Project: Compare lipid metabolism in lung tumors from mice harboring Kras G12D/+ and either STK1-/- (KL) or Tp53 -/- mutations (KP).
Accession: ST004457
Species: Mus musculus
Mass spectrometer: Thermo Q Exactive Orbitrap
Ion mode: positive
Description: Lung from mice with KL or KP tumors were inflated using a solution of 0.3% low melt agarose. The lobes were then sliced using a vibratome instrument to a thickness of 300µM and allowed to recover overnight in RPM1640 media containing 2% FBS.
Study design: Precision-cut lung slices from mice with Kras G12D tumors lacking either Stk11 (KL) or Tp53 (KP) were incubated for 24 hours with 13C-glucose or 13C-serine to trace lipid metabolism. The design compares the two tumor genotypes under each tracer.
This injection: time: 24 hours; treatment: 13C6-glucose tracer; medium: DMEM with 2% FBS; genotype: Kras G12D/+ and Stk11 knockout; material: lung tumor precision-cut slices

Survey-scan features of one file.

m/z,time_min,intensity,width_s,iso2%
820.738,12.34,9.3e5,6,-
825.774,12.35,1.7e6,8,-
556.493,12.35,1.7e6,7,-
764.522,12.35,1.2e6,10,-
1516.144,12.35,1.1e6,5,-
795.628,12.36,7.4e6,8,102
732.590,12.36,5.3e6,6,-
1584.137,12.36,2.9e6,3,95
1628.201,12.36,2.9e6,3,58
790.559,12.36,1.9e6,5,-
802.626,12.36,1.1e6,5,-
828.612,12.36,9.5e5,4,-
1563.200,12.36,9.3e5,7,-
1568.163,12.37,6.6e6,5,-
1668.195,12.37,5.1e6,4,78
856.582,12.37,4.1e6,4,-
785.578,12.37,4.1e6,11,-
798.600,12.37,3.4e6,5,-
770.649,12.37,2.4e6,6,-
861.669,12.37,2.2e6,5,-
800.559,12.37,2.1e6,5,-
1558.121,12.37,1.7e6,5,-
950.817,12.37,1.5e6,8,-
757.556,12.37,1.4e6,6,-
680.525,12.37,1.1e6,4,-
611.540,12.37,1.1e6,6,-
850.654,12.37,1.1e6,4,-
847.644,12.37,9.8e5,4,-
798.541,12.37,9.1e5,4,-
846.641,12.37,8.9e5,3,-
813.770,12.38,2.8e6,16,-
814.535,12.38,2.7e6,4,-
1561.140,12.38,2.4e6,8,-
745.621,12.38,2.3e6,4,-
1542.088,12.38,1.8e6,3,106
1516.074,12.38,1.5e6,4,-
580.494,12.38,1.4e6,5,-
950.821,12.38,1.3e6,7,-
907.794,12.38,1.1e6,14,-
849.651,12.38,1.1e6,3,-
